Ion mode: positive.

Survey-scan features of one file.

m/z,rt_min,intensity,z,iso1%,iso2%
819.691,3.39,5.5e3,-,-,-
692.548,3.39,5.2e3,-,-,-
831.058,3.39,5.0e3,-,-,-
819.938,3.39,4.3e3,-,-,-
758.410,3.39,4.1e3,-,-,-
922.395,3.40,3.3e4,3,101,-
922.953,3.40,1.5e4,-,-,-
656.354,3.40,4.4e3,-,-,-
273.951,3.40,4.0e3,-,-,-
925.058,3.40,3.9e3,-,-,-
447.168,3.41,6.7e3,-,-,-
758.587,3.41,5.3e3,-,-,-
427.675,3.41,5.0e3,-,-,-
881.235,3.42,6.1e3,-,-,-
203.063,3.43,1.3e4,1,13,-
388.192,3.43,6.5e3,2,55,-
805.186,3.44,4.6e3,-,-,-
805.394,3.44,4.0e3,-,-,-
218.974,3.44,4.0e3,-,-,-
255.945,3.45,1.2e4,-,-,-
638.357,3.45,4.4e3,-,-,-
563.116,3.47,9.4e3,-,-,-
469.434,3.47,8.4e3,-,-,-
563.321,3.47,8.3e3,-,-,-
562.916,3.47,6.5e3,-,-,-
904.666,3.47,6.1e3,-,-,-
469.605,3.47,5.6e3,-,-,-
563.515,3.47,4.3e3,-,-,-
469.268,3.47,4.0e3,2,74,-
835.385,3.47,3.9e3,-,-,-
835.150,3.48,9.1e3,-,-,-
304.248,3.48,8.6e3,1,21,-
775.643,3.48,6.4e3,-,-,-
703.645,3.48,4.9e3,2,46,-
229.139,3.48,4.3e3,-,-,-
236.999,3.49,5.8e3,-,-,-
758.570,3.50,4.0e3,-,-,-
331.208,3.50,9.0e3,-,-,-
98.984,3.51,4.7e3,-,-,-
198.941,3.52,1.7e4,-,-,-
318.879,3.52,1.1e4,-,-,-
280.098,3.52,7.6e3,-,-,-
273.955,3.52,7.5e3,-,-,-
255.945,3.53,1.3e4,-,-,-
141.001,3.53,8.0e3,-,-,-
126.994,3.53,4.1e3,-,-,-
690.051,3.54,4.0e3,2,48,-
193.131,3.54,1.0e4,-,-,-
544.025,3.55,7.0e3,2,33,-
724.696,3.55,4.3e3,3,129,-
543.783,3.55,5.1e3,2,90,-
174.185,3.55,5.0e3,-,-,-
298.040,3.55,4.0e3,-,-,-
678.769,3.56,1.1e4,-,-,-
678.567,3.56,1.0e4,-,-,-
848.213,3.56,9.0e3,-,-,-
847.958,3.56,7.8e3,2,62,-
678.970,3.56,5.5e3,-,-,-
126.990,3.59,4.3e3,-,-,-
613.340,3.60,5.6e3,2,69,-
695.880,3.60,1.8e4,2,76,-
476.906,3.60,1.0e4,3,76,-
706.868,3.60,8.2e3,2,83,-
714.854,3.60,7.5e3,2,79,-
236.168,3.61,5.7e3,-,-,-
272.933,3.61,8.7e3,-,-,-
295.050,3.62,4.4e3,-,-,-
217.104,3.62,4.2e3,-,-,-
149.061,3.62,1.5e4,1,9,-
199.130,3.62,6.2e3,-,-,-
312.154,3.63,4.1e3,-,-,-
646.572,3.63,2.1e4,2,43,-
646.821,3.63,1.7e4,-,-,-
646.323,3.63,1.5e4,2,94,-
861.424,3.63,5.9e3,3,135,-
736.401,3.64,4.3e3,2,58,-
736.648,3.64,5.0e3,-,-,-
789.188,3.65,4.7e3,-,-,-
788.929,3.65,4.2e3,2,72,-
234.203,3.65,4.0e3,-,-,-
218.974,3.65,3.9e3,-,-,-
441.245,3.66,5.1e3,-,-,-
884.283,3.67,5.6e3,-,-,-
237.002,3.67,4.8e3,-,-,-
743.563,3.67,4.3e3,3,106,-
884.678,3.68,2.1e4,1,8,-
737.735,3.68,1.3e4,-,-,-
737.070,3.68,7.9e3,1,62,-
885.279,3.68,6.3e3,-,-,-
743.728,3.68,5.9e3,-,-,-
892.269,3.68,4.4e3,-,-,-
257.975,3.68,3.9e3,-,-,-
737.403,3.68,2.1e4,-,-,-
884.881,3.68,1.8e4,-,-,-
737.236,3.68,1.6e4,3,120,-
884.479,3.68,1.6e4,1,20,-
885.078,3.68,1.1e4,-,-,-
884.273,3.68,7.0e3,-,-,-
892.067,3.68,4.5e3,-,-,-
126.994,3.69,4.2e3,-,-,-
239.966,3.69,7.6e3,-,-,-
218.151,3.69,5.4e3,-,-,-
337.225,3.74,7.2e3,1,23,-
326.084,3.76,8.6e3,-,-,-
837.655,3.76,5.6e3,-,-,-
837.257,3.77,5.9e3,-,-,-
768.235,3.77,8.5e3,3,93,-
892.993,3.77,4.7e3,2,61,-
946.509,3.77,4.6e3,-,-,-
946.706,3.77,4.5e3,-,-,-
788.920,3.77,4.4e3,2,57,-
853.457,3.77,4.4e3,-,-,-
773.164,3.77,4.2e3,2,67,-
762.246,3.78,2.9e4,-,-,-
914.491,3.78,2.7e4,-,-,-
761.580,3.78,1.8e4,1,47,-
914.697,3.78,1.6e4,-,-,-
913.695,3.78,1.4e4,-,-,-
921.682,3.78,9.4e3,-,-,-
921.481,3.78,6.3e3,-,-,-
893.245,3.78,4.6e3,-,-,-
918.689,3.78,4.4e3,-,-,-
765.571,3.78,4.2e3,3,72,-
658.778,3.78,4.1e3,-,-,-
918.494,3.78,4.0e3,-,-,-
768.243,3.78,1.1e4,3,72,-
768.073,3.78,8.7e3,3,112,-
921.883,3.78,7.4e3,-,-,-
922.080,3.78,4.9e3,-,-,-
853.257,3.78,4.1e3,-,-,-
658.637,3.78,4.1e3,-,-,-
385.147,3.79,1.8e4,-,-,-
204.172,3.82,4.6e3,-,-,-
844.253,3.83,5.5e3,-,-,-
844.457,3.83,4.2e3,-,-,-
844.046,3.83,4.1e3,-,-,-
126.990,3.83,4.6e3,-,-,-
742.650,3.85,4.6e3,2,70,-
361.199,3.85,4.4e3,-,-,-
759.571,3.86,5.5e3,-,-,-
742.904,3.86,4.5e3,-,-,-
780.548,3.86,4.5e3,-,-,-
393.224,3.86,4.0e3,-,-,-
866.867,3.86,1.1e4,-,-,-
867.067,3.86,9.6e3,-,-,-
866.666,3.86,9.6e3,-,-,-
867.268,3.86,6.6e3,-,-,-
622.744,3.86,4.0e3,-,-,-
398.761,3.87,4.7e3,-,-,-
867.472,3.87,3.9e3,-,-,-
715.051,3.89,6.6e3,3,68,-
784.581,3.90,7.0e3,-,-,-
758.567,3.91,1.2e4,-,-,-
783.424,3.92,6.1e3,2,50,-
655.357,3.92,4.0e3,-,-,-
950.303,3.93,5.3e3,-,-,-
782.571,3.93,7.9e3,-,-,-
399.769,3.93,6.3e3,2,44,-
890.969,3.93,5.7e3,-,-,-
908.735,3.93,5.0e3,-,-,-
908.984,3.93,4.6e3,-,-,-
942.175,3.93,4.4e3,-,-,-
760.583,3.94,1.7e4,-,-,-
783.568,3.95,4.2e3,-,-,-
883.471,3.95,6.0e3,-,-,-
782.564,3.96,7.3e3,-,-,-
786.599,3.98,8.8e3,-,-,-
942.301,3.98,6.2e3,-,-,-
787.600,4.00,5.0e3,-,-,-
316.055,4.01,1.2e4,-,-,-
188.919,4.01,1.1e4,-,-,-
231.910,4.01,8.3e3,-,-,-
273.955,4.01,6.9e3,-,-,-
393.219,4.01,6.4e3,-,-,-
784.591,4.03,4.8e3,-,-,-
559.951,4.03,4.3e3,-,-,-
452.309,4.03,4.3e3,-,-,-
567.762,4.03,4.8e3,-,-,-
705.197,4.03,4.8e3,-,-,-
568.954,4.03,4.6e3,-,-,-
568.754,4.04,6.4e3,-,-,-
577.760,4.04,5.4e3,-,-,-
576.768,4.04,4.2e3,-,-,-
577.558,4.04,7.4e3,-,-,-
577.359,4.04,5.6e3,-,-,-
576.570,4.04,5.5e3,-,-,-
576.366,4.04,4.1e3,-,-,-
726.956,4.04,3.8e3,-,-,-
586.363,4.05,8.8e3,-,-,-
586.162,4.05,6.8e3,-,-,-
586.568,4.05,6.6e3,-,-,-
585.575,4.05,5.8e3,-,-,-
727.205,4.05,5.1e3,-,-,-
810.595,4.05,4.1e3,-,-,-
595.373,4.05,7.8e3,-,-,-
738.213,4.05,6.7e3,-,-,-
585.172,4.05,5.6e3,-,-,-
587.355,4.05,5.3e3,-,-,-
738.460,4.05,5.1e3,-,-,-
595.573,4.05,4.3e3,-,-,-
587.164,4.05,4.3e3,-,-,-
596.363,4.05,4.3e3,-,-,-
595.172,4.06,1.1e4,-,-,-
594.177,4.06,1.0e4,-,-,-
594.967,4.06,8.3e3,-,-,-
596.162,4.06,6.6e3,-,-,-
595.962,4.06,4.4e3,-,-,-
603.972,4.06,1.2e4,-,-,-
602.984,4.06,1.1e4,-,-,-
603.773,4.06,9.3e3,-,-,-
604.173,4.06,9.0e3,1,58,-
603.185,4.06,8.3e3,-,-,-
604.968,4.06,7.4e3,-,-,-
602.782,4.06,7.2e3,-,-,-
604.375,4.06,5.7e3,-,-,-
750.458,4.06,5.7e3,-,-,-
739.703,4.06,5.6e3,1,52,-
611.992,4.07,1.0e4,-,-,-
613.769,4.07,7.4e3,-,-,-
613.183,4.07,5.8e3,-,-,-
613.573,4.07,5.6e3,-,-,-
613.975,4.07,5.5e3,-,-,-
761.216,4.07,4.3e3,2,123,-
612.781,4.07,1.4e4,-,-,-
611.790,4.07,1.3e4,-,-,-
612.580,4.07,9.7e3,-,-,-
612.982,4.07,9.6e3,-,-,-
611.588,4.07,7.9e3,-,-,-
760.225,4.07,5.9e3,2,58,-
761.470,4.07,5.3e3,-,-,-
759.978,4.07,5.2e3,-,-,-
621.586,4.08,1.5e4,-,-,-
620.594,4.08,1.2e4,-,-,-
621.385,4.08,1.1e4,-,-,-
621.787,4.08,1.1e4,-,-,-
620.793,4.08,1.0e4,-,-,-
622.578,4.08,7.6e3,-,-,-
620.393,4.08,7.3e3,-,-,-
771.230,4.08,6.8e3,-,-,-
620.997,4.08,6.6e3,-,-,-
622.780,4.08,6.4e3,-,-,-
631.584,4.08,6.4e3,-,-,-
772.479,4.08,6.4e3,-,-,-
621.984,4.08,5.9e3,-,-,-
771.487,4.08,5.7e3,-,-,-
772.221,4.08,3.9e3,2,149,-
520.992,4.08,3.9e3,-,-,-
630.390,4.08,1.7e4,1,54,-
629.398,4.08,1.3e4,-,-,-
629.599,4.08,1.3e4,-,-,-
630.590,4.08,1.2e4,-,-,-
630.192,4.08,9.8e3,1,65,-
782.233,4.08,7.7e3,2,56,-
528.329,4.08,6.1e3,3,51,-
529.157,4.08,5.8e3,-,-,-
622.377,4.08,5.8e3,-,-,-
783.481,4.08,5.4e3,-,-,-
528.987,4.08,4.3e3,-,-,-
639.196,4.09,1.6e4,-,-,-
638.201,4.09,1.6e4,-,-,-
638.405,4.09,1.2e4,-,-,-
640.188,4.09,9.6e3,-,-,-
535.670,4.09,8.4e3,3,49,-
629.198,4.09,8.1e3,-,-,-
639.597,4.09,8.0e3,-,-,-
640.385,4.09,6.9e3,-,-,-
536.499,4.09,6.8e3,-,-,-
629.802,4.09,6.6e3,-,-,-
793.504,4.09,6.4e3,-,-,-
638.605,4.09,6.1e3,-,-,-
631.783,4.09,5.1e3,-,-,-
783.229,4.09,4.6e3,-,-,-
793.754,4.09,4.2e3,-,-,-
528.159,4.09,4.1e3,3,114,-
795.728,4.09,4.1e3,-,-,-
647.998,4.09,1.5e4,1,67,-
648.202,4.09,1.4e4,-,-,-
639.397,4.09,1.2e4,-,-,-
638.997,4.09,1.1e4,-,-,-
648.403,4.09,8.9e3,-,-,-
638.004,4.09,8.7e3,-,-,-
649.197,4.09,8.5e3,-,-,-
804.250,4.09,7.8e3,2,68,-
639.989,4.09,7.0e3,-,-,-
794.734,4.09,5.9e3,-,-,-
535.011,4.09,5.5e3,-,-,-
535.503,4.09,5.3e3,3,113,-
640.590,4.09,4.7e3,-,-,-
643.598,4.09,4.5e3,-,-,-
536.328,4.09,4.5e3,-,-,-
537.153,4.09,4.0e3,-,-,-
647.008,4.10,1.6e4,-,-,-
647.213,4.10,1.4e4,-,-,-
646.811,4.10,9.3e3,-,-,-
542.839,4.10,8.0e3,3,119,-
543.833,4.10,7.9e3,-,-,-
805.489,4.10,7.6e3,-,-,-
542.180,4.10,7.0e3,3,70,-
544.002,4.10,6.7e3,-,-,-
805.744,4.10,6.5e3,-,-,-
544.660,4.10,6.4e3,-,-,-
540.164,4.10,5.6e3,-,-,-
546.680,4.10,5.1e3,-,-,-
804.000,4.10,4.8e3,2,151,-
542.014,4.10,4.5e3,-,-,-
948.746,4.10,4.1e3,-,-,-
546.516,4.10,4.0e3,3,86,-
656.015,4.10,1.6e4,-,-,-
656.807,4.10,1.5e4,-,-,-
657.009,4.10,1.5e4,-,-,-
655.813,4.10,1.5e4,-,-,-
550.340,4.10,1.4e4,3,54,-
550.176,4.10,1.2e4,3,100,-
551.168,4.10,1.1e4,1,39,-
647.799,4.10,1.1e4,1,62,-
656.607,4.10,1.1e4,-,-,-
549.521,4.10,9.8e3,2,40,-
657.798,4.10,9.7e3,-,-,-
551.003,4.10,9.6e3,3,85,-
557.523,4.10,9.3e3,3,127,-
655.614,4.10,8.4e3,-,-,-
657.206,4.10,8.1e3,-,-,-
549.688,4.10,7.9e3,-,-,-
815.257,4.10,7.7e3,-,-,-
658.000,4.10,7.4e3,-,-,-
816.494,4.10,7.1e3,-,-,-
656.217,4.10,6.8e3,-,-,-
657.602,4.10,6.7e3,-,-,-
547.502,4.10,6.2e3,-,-,-
816.748,4.10,5.7e3,-,-,-
554.180,4.10,5.3e3,-,-,-
547.338,4.10,5.1e3,-,-,-
815.005,4.10,5.0e3,2,134,-
667.008,4.10,4.8e3,-,-,-
827.252,4.10,4.7e3,2,146,-
427.267,4.10,4.4e3,-,-,-
549.350,4.10,4.2e3,-,-,-
652.403,4.10,4.1e3,-,-,-
665.612,4.11,1.7e4,-,-,-
557.680,4.11,1.7e4,-,-,-
664.618,4.11,1.7e4,-,-,-
664.820,4.11,1.4e4,-,-,-
558.511,4.11,1.3e4,-,-,-
665.413,4.11,1.2e4,-,-,-
558.676,4.11,1.0e4,-,-,-
666.604,4.11,9.7e3,-,-,-
664.416,4.11,8.8e3,-,-,-
556.859,4.11,8.5e3,-,-,-
826.266,4.11,8.3e3,-,-,-
665.023,4.11,8.2e3,-,-,-
558.023,4.11,7.6e3,-,-,-
827.499,4.11,7.0e3,-,-,-
666.405,4.11,6.8e3,-,-,-
556.688,4.11,6.4e3,3,157,-
561.524,4.11,6.1e3,-,-,-
554.023,4.11,5.7e3,-,-,-
555.006,4.11,4.4e3,-,-,-
558.179,4.11,4.3e3,-,-,-
674.415,4.12,1.6e4,-,-,-
673.424,4.12,1.5e4,-,-,-
564.193,4.12,1.3e4,3,54,-
674.618,4.12,1.3e4,-,-,-
565.846,4.12,1.3e4,3,55,-
673.626,4.12,1.2e4,-,-,-
675.410,4.12,9.0e3,-,-,-
675.608,4.12,8.3e3,-,-,-
837.519,4.12,8.2e3,-,-,-
562.183,4.12,7.7e3,-,-,-
666.803,4.12,7.7e3,-,-,-
838.759,4.12,7.7e3,-,-,-
673.825,4.12,7.5e3,-,-,-
564.028,4.12,7.5e3,3,128,-
673.223,4.12,7.4e3,-,-,-
674.816,4.12,7.3e3,-,-,-
566.673,4.12,6.9e3,-,-,-
569.683,4.12,6.6e3,-,-,-
568.686,4.12,5.7e3,-,-,-
569.033,4.12,5.4e3,-,-,-
675.212,4.12,5.2e3,-,-,-
554.842,4.12,4.9e3,-,-,-
761.585,4.12,4.8e3,-,-,-
562.347,4.12,4.7e3,-,-,-
826.016,4.12,4.2e3,2,162,-
558.841,4.12,4.2e3,3,154,-
555.666,4.12,3.9e3,-,-,-
572.357,4.12,1.8e4,-,-,-
683.223,4.12,1.6e4,-,-,-
571.532,4.12,1.5e4,-,-,-
572.190,4.12,1.4e4,3,115,-
573.184,4.12,1.4e4,-,-,-
683.425,4.12,1.2e4,-,-,-
682.431,4.12,1.1e4,-,-,-
564.852,4.12,1.1e4,3,142,-
565.680,4.12,1.1e4,2,65,-
573.017,4.12,1.0e4,3,81,-
683.022,4.12,1.0e4,-,-,-
684.215,4.12,9.1e3,-,-,-
682.631,4.12,7.3e3,-,-,-
683.625,4.12,7.2e3,-,-,-
573.517,4.12,6.9e3,3,52,-
